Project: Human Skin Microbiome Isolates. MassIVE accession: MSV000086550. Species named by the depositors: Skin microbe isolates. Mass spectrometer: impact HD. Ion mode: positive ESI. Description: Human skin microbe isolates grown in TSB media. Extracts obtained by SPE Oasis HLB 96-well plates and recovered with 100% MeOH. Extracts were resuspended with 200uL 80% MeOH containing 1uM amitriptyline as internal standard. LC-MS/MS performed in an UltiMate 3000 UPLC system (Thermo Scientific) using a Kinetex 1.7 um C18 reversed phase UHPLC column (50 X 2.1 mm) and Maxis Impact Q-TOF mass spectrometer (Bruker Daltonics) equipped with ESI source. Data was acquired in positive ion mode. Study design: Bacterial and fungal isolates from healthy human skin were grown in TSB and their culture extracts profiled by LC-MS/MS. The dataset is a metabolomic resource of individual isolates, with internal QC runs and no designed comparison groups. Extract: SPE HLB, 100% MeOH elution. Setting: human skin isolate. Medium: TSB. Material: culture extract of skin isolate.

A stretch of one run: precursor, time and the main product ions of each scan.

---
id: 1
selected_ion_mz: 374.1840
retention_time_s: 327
moz: [149.073,283.250,344.154,349.665,358.170,358.674,359.169,365.680,366.185,374.187]
ab: [32.3,26.8,15.5,25.1,100.0,48.7,20.4,61.1,26.4,60.4]

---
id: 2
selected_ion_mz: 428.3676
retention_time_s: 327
moz: [83.054,309.268,310.271,324.314,428.368]
ab: [5.9,100.0,28.7,4.9,11.2]

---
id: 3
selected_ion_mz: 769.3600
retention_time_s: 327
moz: [303.070,389.110,475.156,556.265,558.277,751.341,752.353,753.357,754.353,769.359]
ab: [15.2,11.8,7.5,11.6,13.0,11.8,24.0,13.4,7.4,100.0]

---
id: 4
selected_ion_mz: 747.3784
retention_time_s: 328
moz: [211.061,489.284,518.282,535.278,537.301,568.285,691.309,692.331,730.373,747.377]
ab: [3.4,1.9,2.1,2.3,3.2,3.6,3.1,1.8,2.5,100.0]

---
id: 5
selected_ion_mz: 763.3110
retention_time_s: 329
moz: [155.048,281.084,367.128,385.140,453.170,455.205,539.212,625.244,635.250,763.307]
ab: [11.7,18.5,19.3,14.2,15.1,8.8,9.4,11.8,6.9,100.0]

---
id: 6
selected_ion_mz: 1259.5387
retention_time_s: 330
moz: [467.184,553.228,639.265,643.258,729.297,811.337,815.332,983.410,1069.464,1259.537]
ab: [2.2,2.8,3.2,2.5,3.4,2.7,2.2,2.5,2.3,100.0]

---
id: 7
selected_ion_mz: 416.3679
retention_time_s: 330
moz: [283.250,297.267,298.271,416.369]
ab: [11.7,100.0,18.5,5.7]

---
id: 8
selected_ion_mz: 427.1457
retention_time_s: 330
moz: [109.073,132.082,171.041,309.268,310.268,311.278,324.315,425.277,425.346,427.146]
ab: [5.3,5.3,7.3,100.0,21.6,7.8,8.0,7.2,8.4,72.7]

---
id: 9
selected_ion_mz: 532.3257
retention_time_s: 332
moz: [102.062,311.284,312.287,408.338,421.228,532.326]
ab: [13.0,100.0,41.8,10.4,4.4,25.9]

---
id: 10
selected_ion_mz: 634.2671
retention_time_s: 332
moz: [142.915,204.012,311.284,312.289,368.347,369.344,467.194,510.281,511.281,634.264]
ab: [7.9,14.8,100.0,25.0,15.9,5.5,7.0,36.8,11.3,30.9]

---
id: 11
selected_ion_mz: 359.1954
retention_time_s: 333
moz: [133.077,138.997,140.001,153.014,161.074,162.082,193.048,195.065,196.068,343.164]
ab: [13.7,68.6,6.7,34.4,17.8,30.4,5.8,100.0,17.1,11.1]

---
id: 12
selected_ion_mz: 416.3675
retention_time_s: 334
moz: [283.250,284.256,297.268,298.271,416.367]
ab: [100.0,23.7,70.8,21.8,9.6]

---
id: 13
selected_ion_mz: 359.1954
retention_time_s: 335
moz: [133.076,138.997,153.014,161.074,162.083,163.086,193.049,195.065,196.068,343.162]
ab: [13.6,70.7,45.0,17.6,31.5,10.5,8.6,100.0,16.7,11.3]

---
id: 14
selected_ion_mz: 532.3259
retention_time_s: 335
moz: [102.060,311.283,312.288,408.346,409.341,529.345,532.323]
ab: [5.8,100.0,23.7,6.4,4.5,5.1,22.6]

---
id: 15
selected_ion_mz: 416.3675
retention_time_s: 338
moz: [114.063,132.077,133.082,150.089,283.252,311.285,312.287,416.368]
ab: [7.0,78.7,5.9,8.3,6.5,100.0,21.8,30.0]

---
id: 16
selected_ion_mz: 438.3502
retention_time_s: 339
moz: [132.077,395.158,396.161,397.160,413.169,438.351]
ab: [9.5,100.0,23.8,6.5,5.3,13.3]

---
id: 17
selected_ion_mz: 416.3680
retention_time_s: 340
moz: [114.064,132.077,133.079,150.089,311.284,312.289,416.367]
ab: [11.2,69.6,4.9,6.8,100.0,23.5,24.1]

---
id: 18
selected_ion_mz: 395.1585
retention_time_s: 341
moz: [145.078,395.157]
ab: [1.3,100.0]

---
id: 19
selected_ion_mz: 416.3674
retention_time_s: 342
moz: [114.065,132.077,133.082,150.090,311.284,312.286,416.368]
ab: [9.1,74.0,6.7,9.1,100.0,25.0,22.5]

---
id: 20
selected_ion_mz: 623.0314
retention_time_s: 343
moz: [331.944,393.963,413.971,415.967,455.983,475.989,477.984,540.004,558.014,623.031]
ab: [9.7,18.5,12.4,13.7,18.9,19.7,34.0,88.8,29.3,100.0]

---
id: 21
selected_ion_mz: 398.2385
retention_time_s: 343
moz: [283.253,297.264,340.352,396.224,398.237]
ab: [3.0,1.9,2.8,2.1,100.0]

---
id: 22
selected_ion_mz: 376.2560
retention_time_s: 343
moz: [86.029,117.042,119.059,120.061,131.060,145.078,146.083,159.095,185.112,376.254]
ab: [11.2,24.7,73.3,8.2,14.8,100.0,12.1,48.7,6.3,7.5]

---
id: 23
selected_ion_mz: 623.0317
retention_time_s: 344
moz: [393.964,413.969,415.966,455.983,475.988,477.986,540.004,541.007,558.015,623.031]
ab: [18.6,13.3,12.8,15.9,21.0,36.7,97.6,10.6,29.5,100.0]

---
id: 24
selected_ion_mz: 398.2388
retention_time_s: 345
moz: [129.045,297.265,396.156,398.238]
ab: [2.5,3.5,3.2,100.0]

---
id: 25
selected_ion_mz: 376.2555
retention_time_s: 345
moz: [86.029,91.024,117.043,119.059,120.063,131.060,145.078,146.081,159.094,160.098]
ab: [17.7,5.5,22.9,90.4,9.4,15.3,100.0,9.6,51.1,8.6]

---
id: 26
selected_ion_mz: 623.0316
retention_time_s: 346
moz: [331.945,393.963,413.972,415.967,455.983,475.990,477.985,540.004,558.014,623.032]
ab: [9.8,20.8,11.7,12.9,18.5,17.8,36.4,95.7,29.1,100.0]

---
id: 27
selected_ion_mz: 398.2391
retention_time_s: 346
moz: [171.097,283.255,396.165,398.238]
ab: [7.0,7.8,8.4,100.0]

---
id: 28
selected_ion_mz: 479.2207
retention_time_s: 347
moz: [105.006,138.997,153.014,195.065,196.067,230.025,245.048,246.053,251.031,301.116]
ab: [92.6,30.3,20.4,100.0,16.1,14.8,62.0,11.5,14.5,20.8]

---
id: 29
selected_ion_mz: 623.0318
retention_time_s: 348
moz: [393.964,413.970,415.967,455.983,475.990,477.985,540.004,541.006,558.016,623.032]
ab: [20.2,11.5,11.2,14.7,19.9,35.2,94.7,10.4,28.8,100.0]

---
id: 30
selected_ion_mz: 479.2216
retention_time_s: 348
moz: [105.005,138.997,153.014,162.083,195.065,196.067,229.069,245.048,251.031,301.118]
ab: [86.0,34.7,16.8,16.6,100.0,19.8,13.5,64.3,14.3,21.4]

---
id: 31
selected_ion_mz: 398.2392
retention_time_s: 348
moz: [143.065,159.093,283.255,311.283,398.240]
ab: [7.6,8.5,7.8,40.2,100.0]

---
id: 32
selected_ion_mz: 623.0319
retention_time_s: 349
moz: [331.944,393.964,413.971,415.966,455.983,475.991,477.985,540.004,558.016,623.032]
ab: [11.6,21.6,14.8,13.3,17.9,19.9,38.0,100.0,29.5,83.0]

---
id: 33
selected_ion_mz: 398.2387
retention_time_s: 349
moz: [123.089,159.097,171.087,311.284,313.288,398.237]
ab: [7.1,6.9,7.5,76.6,6.8,100.0]

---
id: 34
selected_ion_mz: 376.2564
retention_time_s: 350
moz: [117.044,119.059,131.061,133.077,145.078,146.081,159.095,204.157,245.048,374.297]
ab: [20.3,73.6,14.0,17.6,100.0,13.8,45.5,16.5,17.2,13.3]

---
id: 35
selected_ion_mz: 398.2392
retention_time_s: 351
moz: [86.029,159.095,311.284,312.286,396.163,398.240]
ab: [5.4,5.6,100.0,6.8,5.4,66.8]

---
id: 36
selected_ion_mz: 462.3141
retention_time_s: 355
moz: [299.053,333.159,350.185,351.186,352.203,353.203,462.315]
ab: [1.3,1.3,15.7,3.8,2.9,1.2,100.0]

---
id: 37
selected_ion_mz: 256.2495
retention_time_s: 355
moz: [74.027,88.045,95.058,102.064,116.080,130.092,144.116,158.132,183.035,256.249]
ab: [4.3,9.3,2.2,10.3,4.1,1.9,2.6,2.6,1.9,100.0]

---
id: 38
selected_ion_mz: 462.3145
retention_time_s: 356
moz: [238.053,299.051,332.215,350.185,351.191,352.201,353.207,462.315]
ab: [1.0,1.1,0.8,15.7,3.4,2.0,0.9,100.0]

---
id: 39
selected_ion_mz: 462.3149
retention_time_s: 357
moz: [225.027,299.050,333.154,350.185,351.187,352.199,462.315]
ab: [0.6,0.7,1.0,12.1,2.4,1.3,100.0]

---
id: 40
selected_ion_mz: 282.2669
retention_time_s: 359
moz: [69.036,83.054,93.040,95.056,97.035,97.072,100.047,107.057,121.075,135.092]
ab: [54.1,100.0,61.0,68.9,41.7,72.2,56.2,55.1,58.6,62.5]

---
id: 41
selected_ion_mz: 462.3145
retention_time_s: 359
moz: [220.044,225.026,238.056,333.156,350.184,351.188,352.202,381.294,459.351,462.315]
ab: [0.7,0.6,0.6,1.2,12.8,3.0,2.2,1.1,1.2,100.0]

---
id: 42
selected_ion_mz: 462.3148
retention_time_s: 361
moz: [225.027,299.050,350.186,351.187,352.200,381.294,459.302,459.339,462.314]
ab: [0.7,0.7,9.6,2.8,0.7,0.9,1.3,0.9,100.0]

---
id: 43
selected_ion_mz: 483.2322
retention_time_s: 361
moz: [105.008,142.915,144.910,219.157,481.312,483.233]
ab: [5.2,81.5,3.5,3.7,6.4,100.0]

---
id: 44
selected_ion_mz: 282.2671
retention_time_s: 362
moz: [69.036,81.038,83.054,93.040,95.056,97.035,97.072,107.058,121.075,240.254]
ab: [52.9,52.9,99.9,62.9,60.9,56.3,100.0,65.8,77.1,48.3]

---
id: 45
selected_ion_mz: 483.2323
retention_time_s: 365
moz: [142.915,160.926,483.232]
ab: [90.3,5.5,100.0]

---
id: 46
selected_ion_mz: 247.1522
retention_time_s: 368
moz: [107.032,120.055,124.062,125.063,148.062,149.062,154.051,165.093]
ab: [4.9,9.5,100.0,12.0,20.8,4.5,11.6,8.9]

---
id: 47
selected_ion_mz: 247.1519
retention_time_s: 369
moz: [98.031,107.033,120.054,121.057,124.061,125.064,148.063,154.050,172.091]
ab: [4.4,8.8,15.9,5.6,100.0,11.9,24.9,11.0,4.7]

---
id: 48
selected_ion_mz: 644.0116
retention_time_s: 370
moz: [283.249,311.286,640.396,641.343,641.408,642.183,642.410,644.015]
ab: [5.6,6.5,7.7,5.9,100.0,4.7,36.1,15.6]

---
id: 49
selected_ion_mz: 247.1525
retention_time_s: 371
moz: [98.031,107.032,120.054,124.061,125.065,148.064,154.052,165.093,189.096]
ab: [5.6,7.2,13.0,100.0,6.6,24.0,16.1,6.0,4.5]

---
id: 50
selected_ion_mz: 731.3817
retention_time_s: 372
moz: [194.984,195.065,211.062,520.300,521.299,675.318,676.324,714.378,715.383,731.382]
ab: [3.8,1.3,1.5,4.8,2.6,2.8,2.1,6.4,2.9,100.0]

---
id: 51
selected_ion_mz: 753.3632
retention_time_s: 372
moz: [558.275,753.364]
ab: [1.8,100.0]

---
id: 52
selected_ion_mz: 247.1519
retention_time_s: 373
moz: [70.032,98.031,120.055,124.061,125.065,148.065,165.096,245.113]
ab: [6.3,7.8,10.2,100.0,9.7,35.3,6.4,4.2]

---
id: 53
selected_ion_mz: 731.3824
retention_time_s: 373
moz: [194.985,195.067,211.061,520.298,521.300,675.318,676.322,714.380,715.383,731.383]
ab: [2.1,1.4,1.7,6.3,2.7,3.8,2.2,6.7,3.1,100.0]

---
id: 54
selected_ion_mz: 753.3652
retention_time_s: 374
moz: [558.279,559.275,753.365]
ab: [1.7,0.6,100.0]

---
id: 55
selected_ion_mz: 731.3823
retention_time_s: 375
moz: [194.983,195.066,211.062,520.297,521.301,675.320,714.379,715.384,716.384,731.382]
ab: [2.8,1.5,2.7,6.7,2.3,4.5,5.7,3.1,1.5,100.0]

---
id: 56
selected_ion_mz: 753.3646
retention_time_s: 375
moz: [198.953,558.278,559.276,751.461,753.364]
ab: [0.5,1.9,0.6,0.6,100.0]

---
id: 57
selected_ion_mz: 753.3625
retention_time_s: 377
moz: [198.954,753.366]
ab: [8.8,100.0]

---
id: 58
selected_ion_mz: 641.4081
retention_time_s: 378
moz: [171.044,283.250,311.284,491.270,638.373,639.393,641.410]
ab: [4.4,13.8,8.2,4.5,4.8,22.2,100.0]

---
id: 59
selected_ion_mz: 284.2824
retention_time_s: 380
moz: [85.070,88.046,102.064,116.080,130.097,144.115,200.183,214.202,240.253,284.283]
ab: [1.3,9.5,10.1,4.2,2.3,1.7,1.8,1.6,1.3,100.0]

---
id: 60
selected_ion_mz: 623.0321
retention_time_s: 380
moz: [331.945,393.964,413.971,415.967,455.982,475.990,477.985,540.004,558.014,623.031]
ab: [10.7,19.9,13.5,14.2,18.2,20.4,37.1,98.4,30.3,100.0]
